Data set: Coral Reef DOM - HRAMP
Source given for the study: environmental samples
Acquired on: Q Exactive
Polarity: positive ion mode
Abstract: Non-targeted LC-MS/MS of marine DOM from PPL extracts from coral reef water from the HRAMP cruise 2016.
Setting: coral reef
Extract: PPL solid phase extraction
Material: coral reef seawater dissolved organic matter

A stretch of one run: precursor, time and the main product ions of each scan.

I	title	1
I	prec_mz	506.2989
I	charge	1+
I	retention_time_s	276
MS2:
147.0473/100
95.0160/38
191.0734/24
145.0680/20
77.0056/19
189.0939/10
165.0579/8
121.0316/6
235.0991/6
453.2531/4
447.3471/2
119.0159/2
109.0648/1
89.0598/1
//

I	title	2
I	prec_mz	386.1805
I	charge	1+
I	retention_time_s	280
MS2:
351.1443/100
333.1326/71
305.1373/58
114.0913/55
369.1557/51
287.1270/44
323.1487/42
351.1065/40
315.1218/28
291.1224/27
305.1012/27
259.1328/27
227.1756/26
323.1120/25
245.1169/24
333.1692/22
369.1136/21
217.1220/20
277.1411/19
273.1117/18
333.0958/18
215.1068/17
241.1222/16
269.1188/15
157.1016/15
368.1333/15
315.1591/15
231.1024/14
//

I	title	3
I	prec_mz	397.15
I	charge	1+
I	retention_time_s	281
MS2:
397.1459/100
379.1357/49
333.1331/46
315.1218/43
361.1276/41
287.1274/39
351.1432/37
361.1661/31
315.1583/25
301.1068/25
245.1172/24
227.1076/24
241.1222/24
269.1169/24
273.1119/24
213.0913/23
229.1226/23
343.1179/21
291.1221/21
187.1116/20
159.0805/19
305.1385/19
297.1108/19
185.0963/19
259.1328/18
301.1436/18
199.1118/18
319.1174/17
//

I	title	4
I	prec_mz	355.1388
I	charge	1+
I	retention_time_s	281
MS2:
355.1346/100
337.1275/67
291.1219/65
319.1169/62
273.1113/53
231.1016/50
319.1529/49
245.1176/45
203.1066/41
273.1472/39
187.1119/38
309.1298/36
217.1223/34
277.1067/33
217.0859/31
301.1420/29
173.0962/28
161.0962/28
175.1116/28
337.1644/28
263.1274/28
159.1168/28
185.0960/28
107.0856/27
215.1068/27
229.1226/26
177.0911/26
135.0809/26
//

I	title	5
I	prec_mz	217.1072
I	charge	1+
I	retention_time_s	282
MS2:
155.0703/100
173.0809/97
217.1070/77
111.0441/73
83.0493/17
129.0546/17
101.0598/16
199.0962/13
89.0598/12
175.0752/8
171.1171/6
127.0753/5
157.1015/4
85.0650/4
113.0596/3
87.0441/3
143.0856/3
111.0805/2
147.0803/2
189.1274/2
83.0857/2
171.0802/2
121.0649/2
139.0755/2
89.0234/2
189.0551/2
199.0759/2
145.1016/2
//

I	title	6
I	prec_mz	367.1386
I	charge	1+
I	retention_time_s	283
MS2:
367.1367/100
349.1288/40
303.1227/34
331.1171/30
257.1172/29
321.1336/25
349.1664/25
285.1119/24
331.1544/23
229.1226/22
285.1481/19
313.1432/19
243.1017/18
215.1069/18
303.1587/18
275.1276/18
173.0963/18
171.1164/17
259.1331/16
261.1117/15
203.1061/14
161.0966/14
257.1534/14
119.0855/13
243.1382/13
201.0915/13
189.0909/13
187.1115/13
//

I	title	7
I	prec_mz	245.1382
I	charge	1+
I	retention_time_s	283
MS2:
111.0442/100
245.1386/63
101.0598/42
129.0547/39
187.0966/27
83.0494/21
169.0861/19
147.0654/9
95.0856/6
123.0805/4
141.0911/4
227.1280/3
85.0286/3
125.0962/2
171.1170/2
125.0000/2
105.0695/2
169.0266/1
199.1118/1
135.0809/1
95.0493/1
107.0856/1
85.0650/1
97.1012/1
81.0701/1
157.1013/1
93.0700/1
109.0650/1
//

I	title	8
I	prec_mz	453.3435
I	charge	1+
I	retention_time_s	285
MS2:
453.3435/100
435.3330/33
209.1648/31
100.1120/29
210.1488/27
226.1915/11
336.2277/10
182.1539/9
326.2798/6
139.0865/4
128.0705/3
228.1593/3
83.0856/2
227.1756/2
111.0439/2
127.0865/2
417.3224/2
335.2437/1
140.0706/1
308.2684/1
192.1382/1
343.3067/1
117.1385/1
110.0599/1
100.0757/1
82.0652/1
147.1169/1
309.2531/1
//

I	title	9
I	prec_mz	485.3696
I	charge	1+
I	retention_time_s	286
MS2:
485.3699/100
114.0914/27
242.1750/24
372.2858/18
259.2014/13
227.1756/11
355.2592/9
209.1649/9
96.0808/7
146.1175/6
467.3591/6
322.2488/5
468.3430/4
340.2596/3
129.0910/3
354.2752/3
241.1910/3
113.1073/2
453.3435/2
228.1596/2
226.1913/1
79.0544/1
97.0648/1
210.1489/1
435.3320/1
//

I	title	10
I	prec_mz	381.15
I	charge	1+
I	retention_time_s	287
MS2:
381.1521/100
317.1383/47
363.1451/47
299.1273/37
345.1340/34
271.1326/29
164.0709/28
257.1171/27
229.1225/25
215.1071/24
335.1504/23
289.1434/22
303.1224/21
275.1274/18
327.1224/18
345.1707/18
196.0976/18
243.1384/17
211.1115/16
187.1120/16
253.1227/16
201.0902/16
173.0964/16
285.1123/16
189.0910/15
95.0491/15
171.1167/15
145.1011/15
//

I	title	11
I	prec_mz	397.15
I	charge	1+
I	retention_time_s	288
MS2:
397.1455/100
333.1328/49
379.1336/49
315.1217/43
361.1281/37
273.1118/33
361.1656/32
287.1277/31
269.1167/31
241.1229/30
315.1591/30
379.1764/29
227.1070/28
351.1444/28
109.0648/26
189.0916/26
245.1169/25
187.1117/24
229.1224/24
343.1533/24
231.1021/24
259.1326/23
203.1065/23
157.1014/22
173.0959/22
305.1377/22
213.0914/22
215.1070/22
//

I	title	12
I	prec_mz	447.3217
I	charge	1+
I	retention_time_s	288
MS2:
429.3112/100
138.1277/94
447.3216/77
355.2747/63
373.2853/57
305.2216/48
201.1273/15
379.2588/13
107.0856/10
145.0649/10
151.0755/8
159.1169/7
212.1653/7
159.0802/7
181.1339/7
123.0803/6
155.1543/5
429.1523/5
93.0700/5
131.0855/5
95.0854/5
107.0490/4
109.0645/4
110.0962/4
105.0697/4
119.0856/4
135.0803/3
173.0960/3
//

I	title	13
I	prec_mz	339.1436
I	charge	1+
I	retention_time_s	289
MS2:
339.1416/100
117.0547/87
321.1332/52
275.1276/44
303.1224/35
215.1071/28
257.1172/24
133.1011/24
187.1118/24
173.0964/23
321.1707/22
229.1222/22
293.1384/21
161.0962/21
233.1168/20
145.1011/19
203.1070/19
119.0855/18
261.1116/18
243.1025/18
303.1584/18
159.1166/18
247.1328/17
157.1010/16
175.1119/16
135.0804/16
219.1019/16
159.0809/16
//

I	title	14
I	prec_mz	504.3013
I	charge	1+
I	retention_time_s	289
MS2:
117.0547/100
89.0598/36
133.0860/25
161.0811/12
177.1123/8
487.2748/5
87.0441/4
447.3477/2
504.3022/2
249.1328/2
131.0703/2
221.1388/1
95.0493/1
//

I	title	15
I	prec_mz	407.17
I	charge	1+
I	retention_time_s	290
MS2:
407.1707/100
389.1615/40
371.1504/26
325.1431/25
343.1551/25
297.1475/20
389.1220/19
283.1324/18
297.1119/17
343.1179/17
241.1217/16
269.1193/15
255.1387/15
361.1259/15
109.0650/14
361.1683/14
183.1172/14
315.1233/14
329.1390/13
301.1435/13
311.1276/13
195.1162/13
225.1278/13
157.1013/13
237.1288/12
269.1491/12
315.1594/12
95.0495/12
//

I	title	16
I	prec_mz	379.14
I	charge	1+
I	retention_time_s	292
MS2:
379.1368/100
361.1286/31
361.1665/27
343.1552/25
315.1221/24
315.1585/23
333.1335/18
297.1478/17
343.1171/17
269.1509/16
287.1277/16
269.1204/15
227.1071/14
297.1118/14
301.1435/14
157.1011/13
255.1015/13
255.1379/13
241.1224/13
211.1121/12
171.1165/11
199.1120/11
215.1075/11
333.1696/11
229.1219/11
225.1279/11
317.1368/11
159.0804/11
//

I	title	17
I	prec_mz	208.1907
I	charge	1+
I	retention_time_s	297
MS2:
84.9599/100
143.9969/32
125.9863/25
102.9702/12
149.0599/10
190.0861/4
120.9809/4
121.0649/3
162.0072/3
148.0759/3
91.0541/2
162.0907/2
190.1220/2
138.0916/1
184.9693/1
136.0760/1
93.0701/1
//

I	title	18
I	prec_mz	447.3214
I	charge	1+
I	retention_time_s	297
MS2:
429.3114/100
138.1278/75
355.2747/70
447.3203/62
373.2853/42
305.2214/28
201.1274/24
145.0650/14
107.0857/13
159.1169/12
151.0755/8
379.2581/8
181.1335/8
159.0806/7
93.0700/7
95.0858/6
79.0545/6
155.1543/6
123.0805/6
212.1646/6
105.0698/6
119.0854/5
173.1321/5
107.0491/5
131.0858/5
95.0491/5
429.1918/5
109.0645/4
//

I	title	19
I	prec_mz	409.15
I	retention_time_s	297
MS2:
409.1462/100
391.1331/38
345.1342/28
373.1242/24
327.1594/20
299.1273/20
363.1443/20
373.1662/18
391.1860/17
327.1217/17
241.1228/16
239.1072/16
285.1117/15
285.1428/15
345.1710/15
355.1542/15
303.1222/15
317.1385/14
257.1168/14
271.1329/14
229.1227/14
173.0957/14
109.0649/14
171.1168/14
211.1121/13
119.0855/13
331.1173/13
185.0963/13
//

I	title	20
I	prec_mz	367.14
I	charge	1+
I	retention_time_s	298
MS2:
367.1365/100
349.1281/48
303.1224/40
331.1536/33
349.1656/30
303.1585/29
229.1225/28
321.1334/27
285.1479/27
257.1172/26
243.1384/24
275.1281/24
285.1119/24
331.1175/22
215.1068/22
243.1017/21
261.1121/20
157.1012/19
289.1067/18
213.1275/18
313.1427/17
203.1070/17
171.1169/17
257.1533/17
173.0959/17
145.1012/16
289.1433/16
259.1328/16
//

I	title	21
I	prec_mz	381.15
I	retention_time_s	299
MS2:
381.1521/100
317.1383/42
363.1442/42
181.1416/34
345.1339/33
299.1274/31
180.1384/30
271.1330/25
257.1174/24
229.1222/20
335.1494/20
243.1384/20
363.1815/18
171.1169/17
185.1326/16
299.1634/16
109.0649/16
145.1013/15
157.1015/15
173.0964/15
253.1224/15
289.1435/15
285.1115/15
345.1707/15
211.1124/15
215.1073/14
203.1063/14
303.1224/14
//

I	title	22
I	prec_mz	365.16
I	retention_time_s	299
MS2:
365.1589/100
347.1504/48
301.1427/38
329.1381/29
319.1548/25
283.1324/23
255.1380/21
241.1225/20
287.1278/17
347.1115/15
273.1477/15
171.1171/15
273.1130/15
227.1069/14
301.1072/14
259.1333/14
213.1267/14
319.1170/13
229.1231/13
203.1062/13
119.0857/13
145.1013/13
173.0961/12
187.1119/12
135.0806/11
185.1323/11
311.1264/11
107.0857/11
//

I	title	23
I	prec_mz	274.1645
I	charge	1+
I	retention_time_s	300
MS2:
114.0914/100
224.1283/49
256.1542/38
96.0808/35
206.1177/32
228.1595/27
129.0910/22
178.1227/10
146.1176/6
274.1632/5
180.1383/5
97.0649/3
111.0440/3
242.1383/2
101.0596/1
83.0495/1
87.0806/1
239.1287/1
221.1179/1
//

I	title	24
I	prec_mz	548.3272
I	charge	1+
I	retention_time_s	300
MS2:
117.0547/100
89.0599/44
133.0860/30
161.0811/12
177.1123/10
87.0443/5
531.2969/3
131.0704/2
447.3476/2
477.1776/2
249.1323/2
176.1437/1
175.0960/1
221.1387/1
//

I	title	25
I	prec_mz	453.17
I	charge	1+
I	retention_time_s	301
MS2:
453.1715/100
371.1497/26
435.1625/26
417.1517/22
343.1536/21
195.0993/21
447.3463/20
107.0857/20
123.0804/19
389.1605/19
165.0889/17
95.0494/16
173.0962/15
241.1226/15
311.1217/15
109.0646/15
325.1432/14
407.1702/14
339.1222/14
105.0699/14
135.0803/14
203.1065/14
329.1374/13
149.0960/13
297.1477/13
121.1012/13
199.1119/12
163.0753/12
//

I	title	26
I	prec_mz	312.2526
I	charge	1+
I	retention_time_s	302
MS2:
186.1489/100
276.2318/52
294.2421/46
312.2524/21
168.1384/19
138.1278/4
294.1335/4
142.1227/3
150.1277/2
109.1014/2
187.1118/2
266.1391/2
205.1225/2
98.0964/2
159.1168/1
295.1165/1
151.1120/1
277.1065/1
112.1120/1
277.2147/1
277.1421/1
//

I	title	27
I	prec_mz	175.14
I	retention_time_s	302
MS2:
160.1122/100
119.0730/8
147.1043/2
159.1044/2
//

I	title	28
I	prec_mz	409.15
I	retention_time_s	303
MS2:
409.1451/100
391.1384/44
345.1334/38
391.1772/31
299.1274/26
271.1326/25
327.1224/24
327.1595/24
373.1698/24
373.1240/23
317.1381/18
363.1445/18
345.1708/17
285.1134/17
241.1228/17
109.0647/17
257.1172/17
253.1228/17
243.1012/16
229.1225/16
331.1179/16
301.1433/16
215.1075/15
159.0804/15
161.0965/14
355.1545/14
173.0960/14
299.1637/14
//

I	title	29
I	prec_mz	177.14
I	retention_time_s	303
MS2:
121.0840/100
120.0808/52
//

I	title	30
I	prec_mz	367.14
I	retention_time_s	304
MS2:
367.1365/100
349.1281/41
349.1660/32
331.1537/30
303.1224/29
321.1331/28
303.1584/26
285.1482/25
257.1169/23
215.1070/22
229.1227/22
275.1277/21
243.1378/20
331.1175/19
159.1167/18
109.0649/17
289.1073/17
203.1066/16
173.0966/16
243.1017/16
285.1123/16
145.1011/16
261.1107/15
213.1274/15
199.1118/14
119.0857/14
157.1014/14
171.1168/14
//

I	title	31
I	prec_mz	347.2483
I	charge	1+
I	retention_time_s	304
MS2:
347.2481/100
332.2242/36
317.2009/19
291.1851/10
305.2006/3
303.1851/1
331.2169/1
289.1693/1
235.1216/1
//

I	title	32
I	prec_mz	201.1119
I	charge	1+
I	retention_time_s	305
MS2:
111.0441/100
115.0754/40
201.1120/39
129.0546/28
83.0493/20
143.0703/18
97.0649/11
161.0809/7
169.0860/5
141.1468/3
141.0909/3
95.0856/3
123.0805/2
85.0285/1
137.0961/1
//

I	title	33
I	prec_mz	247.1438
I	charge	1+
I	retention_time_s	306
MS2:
202.1225/100
247.1448/69
230.1177/28
124.0869/17
174.0915/14
174.1276/11
212.1070/8
229.1376/4
200.0942/4
159.1166/4
176.1071/4
188.1072/4
187.1124/3
184.1119/3
218.1052/3
204.1382/3
131.0858/3
148.1122/2
160.1123/2
157.1010/2
201.1245/2
201.0753/2
145.1002/2
160.0761/2
119.0858/2
173.0828/2
105.0698/2
214.1101/2
//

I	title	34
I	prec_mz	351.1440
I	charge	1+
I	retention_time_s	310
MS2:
351.1422/100
333.1334/37
287.1275/30
305.1382/20
259.1317/20
315.1584/20
315.1215/19
333.1700/19
245.1168/16
227.1074/15
199.1120/15
269.1180/15
241.1223/15
213.1275/14
157.1009/14
287.1631/14
173.0959/13
171.1170/13
213.0919/13
203.1061/12
231.1373/12
231.1019/12
269.1508/12
217.1225/12
273.1116/12
319.1128/12
119.0857/12
159.1171/12
//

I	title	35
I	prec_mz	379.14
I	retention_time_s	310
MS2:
379.1360/100
361.1660/33
361.1280/28
315.1584/28
343.1548/25
315.1223/18
287.1276/18
333.1330/17
297.1478/16
241.1232/15
199.1121/14
255.1382/14
269.1516/13
269.1198/13
333.1702/12
183.1169/12
301.1437/11
227.1069/11
343.1176/11
171.1170/11
273.1462/11
147.0805/10
283.1326/10
227.1430/10
229.1224/10
109.0651/10
173.0964/10
157.1015/10
//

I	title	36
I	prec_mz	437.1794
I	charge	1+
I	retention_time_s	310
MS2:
419.1749/100
373.1670/88
135.0802/67
401.1617/66
327.1591/62
355.1539/62
383.1483/59
107.0858/59
93.0701/54
267.1386/51
419.1291/50
173.0960/47
391.1831/42
285.1479/41
255.1385/41
109.0647/40
281.1530/40
337.1418/40
105.0699/39
225.1279/39
295.1322/38
309.1470/38
327.1219/37
201.0907/37
391.1387/37
299.1266/36
373.1276/36
175.0755/36
//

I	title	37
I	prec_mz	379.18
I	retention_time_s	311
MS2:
379.1749/100
361.1653/39
315.1587/31
361.1275/29
343.1543/25
315.1222/24
297.1478/23
287.1276/22
333.1323/21
241.1226/17
343.1173/17
269.1181/17
227.1068/17
333.1712/16
255.1376/15
157.1013/15
269.1535/14
171.1169/13
213.1281/13
227.1431/13
145.1010/13
159.1170/12
107.0858/12
229.1220/12
273.1121/12
301.1430/12
255.1023/12
211.1127/12
//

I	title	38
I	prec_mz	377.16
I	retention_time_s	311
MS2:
377.1590/100
359.1495/27
313.1428/23
341.1385/16
285.1483/15
95.0490/15
331.1552/13
295.1316/12
359.1106/12
225.1280/10
119.0857/10
253.1217/10
271.1328/10
171.1170/10
267.1373/9
197.1319/9
341.1763/9
211.1123/9
257.1159/9
331.1165/9
173.0957/8
269.1529/8
239.1422/8
169.1011/8
185.0964/8
105.0698/8
157.1013/8
359.1873/7
//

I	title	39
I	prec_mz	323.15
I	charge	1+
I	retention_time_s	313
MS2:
323.1475/100
305.1383/34
259.1325/30
277.1434/23
217.1226/20
231.1376/20
287.1271/19
287.1638/16
157.1014/16
203.1067/16
171.1169/15
199.1118/14
245.1162/14
145.1012/14
231.1021/13
213.1272/13
305.1749/12
175.1120/12
241.1224/12
187.1120/12
159.1171/12
133.1012/11
189.1270/11
277.1071/11
135.0804/11
147.1172/10
173.0963/10
185.0964/10
//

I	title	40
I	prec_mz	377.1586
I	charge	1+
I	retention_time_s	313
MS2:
377.1586/100
359.1496/29
313.1430/18
331.1541/15
341.1384/13
271.1322/12
285.1479/11
211.1121/9
299.1275/9
267.1383/9
359.1882/8
269.1527/8
114.0915/8
225.1277/8
359.1110/8
295.1323/8
157.1010/7
243.1371/7
119.0855/7
257.1545/7
109.0648/7
107.0857/7
171.1167/7
317.1393/7
341.1754/7
133.1014/7
285.1121/7
145.1012/6
//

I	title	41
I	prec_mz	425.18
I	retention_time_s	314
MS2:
425.1780/100
407.1748/39
389.1613/31
89.0598/30
361.1666/29
343.1542/28
361.1247/24
329.1385/22
325.1430/21
315.1224/21
283.1322/21
301.1430/21
241.1223/20
287.1277/20
199.1124/19
255.1378/18
407.1307/18
109.0646/18
315.1579/18
229.1218/17
343.1170/17
215.1067/17
107.0855/16
245.1166/16
183.1171/16
185.0959/16
227.1080/16
371.1493/16
//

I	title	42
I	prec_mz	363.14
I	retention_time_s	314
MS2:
363.1417/100
345.1331/27
345.1710/24
317.1389/20
299.1635/16
327.1595/16
299.1276/14
271.1327/13
327.1219/13
243.1376/11
285.1483/11
211.1125/11
317.1758/11
229.1221/11
253.1221/11
157.1009/11
257.1530/10
197.1327/10
239.1428/10
257.1169/10
171.1162/10
183.1174/9
187.1117/9
281.1525/9
197.0966/9
215.1072/8
109.0648/8
211.1482/8
//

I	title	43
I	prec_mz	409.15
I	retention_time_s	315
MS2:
409.1454/100
391.1773/38
391.1385/36
345.1341/31
373.1683/28
299.1283/24
327.1230/24
327.1600/24
363.1444/23
373.1224/23
345.1715/22
285.1455/20
285.1127/18
109.0648/18
229.1226/17
359.1586/16
253.1237/16
213.1269/16
271.1333/16
355.1552/15
255.1379/15
299.1644/15
317.1388/15
215.1072/15
267.1384/15
145.1013/14
243.1382/14
201.0901/14
//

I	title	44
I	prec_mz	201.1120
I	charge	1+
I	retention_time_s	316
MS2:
111.0441/100
201.1120/42
115.0754/40
129.0546/28
143.0703/19
83.0493/19
97.0648/11
161.0809/8
169.0860/5
141.0910/3
95.0855/3
123.0806/2
85.0285/1
//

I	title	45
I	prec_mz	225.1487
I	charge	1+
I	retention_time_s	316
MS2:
85.0285/100
207.1381/95
123.1168/62
225.1486/28
99.0441/13
151.0754/11
107.0856/11
167.1068/10
121.1012/10
149.0962/8
123.0806/7
125.0961/7
109.1012/6
139.1117/6
109.0648/6
183.1380/6
179.1067/5
95.0856/4
81.0701/4
95.0492/4
119.0856/3
165.1276/3
207.1022/3
165.0911/3
124.0756/3
147.1168/3
105.0699/3
93.0699/3
//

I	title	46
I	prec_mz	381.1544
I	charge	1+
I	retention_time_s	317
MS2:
381.1518/100
363.1442/40
317.1382/40
299.1272/31
345.1325/26
345.1708/23
257.1170/22
363.1819/22
335.1485/22
271.1325/20
303.1224/19
275.1277/18
243.1380/17
229.1218/17
171.1166/17
289.1428/16
157.1012/16
211.1123/15
299.1631/15
317.1744/14
215.1072/14
119.0854/14
327.1592/14
187.1116/13
159.1171/13
203.1062/13
107.0857/13
201.0913/13
//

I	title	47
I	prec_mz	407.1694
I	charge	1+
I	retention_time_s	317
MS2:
407.1689/100
389.1590/35
343.1543/23
325.1430/16
297.1476/16
371.1496/16
361.1649/14
283.1325/14
315.1586/12
329.1385/11
157.1015/11
255.1384/11
119.0857/10
269.1172/10
389.1205/10
229.1234/10
133.1009/10
105.0698/10
389.1989/10
241.1233/10
185.0966/9
375.1455/9
301.1431/9
173.0960/9
211.1118/9
161.0963/9
311.1278/9
297.1118/9
//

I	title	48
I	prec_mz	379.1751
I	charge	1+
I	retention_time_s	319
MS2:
379.1743/100
361.1271/31
361.1656/30
315.1586/22
343.1546/20
297.1480/18
315.1220/15
227.1076/14
255.1389/14
287.1276/14
269.1172/13
333.1284/13
157.1015/13
269.1526/13
241.1223/13
199.1116/13
273.1469/12
333.1732/12
229.1221/12
343.1176/12
301.1440/12
171.1167/11
173.0962/11
227.1432/11
273.1165/10
325.1433/10
283.1324/10
347.1115/10
//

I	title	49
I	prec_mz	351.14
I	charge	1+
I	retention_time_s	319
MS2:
351.1425/100
333.1325/33
287.1276/27
333.1700/24
305.1380/20
241.1223/19
259.1327/19
315.1588/18
287.1637/18
315.1219/18
269.1528/16
157.1011/16
199.1118/15
269.1180/14
245.1175/13
231.1380/13
119.0855/13
185.1329/13
213.1276/13
217.1225/12
203.1067/12
227.1072/12
171.1168/12
173.0966/12
283.1558/11
273.1121/11
243.1380/11
145.1009/11
//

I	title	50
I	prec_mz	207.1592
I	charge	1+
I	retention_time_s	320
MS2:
89.0598/100
133.0860/13
101.0962/12
151.0966/8
83.0857/6
145.1225/3
107.0703/3
207.1591/2
119.0856/1
147.1170/1
147.0805/1
//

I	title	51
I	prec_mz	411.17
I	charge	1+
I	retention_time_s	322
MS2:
393.1515/100
347.1488/95
375.1398/81
329.1375/74
269.1169/70
315.1221/69
301.1428/67
287.1276/60
283.1325/55
215.1065/54
365.1605/53
157.1014/50
171.1170/49
187.1119/45
376.1425/45
333.1343/45
107.0856/44
273.1114/43
259.1330/43
393.1999/43
147.0804/43
173.0963/42
375.1888/42
255.1393/41
315.1580/41
203.1069/41
119.0859/40
201.0910/40
//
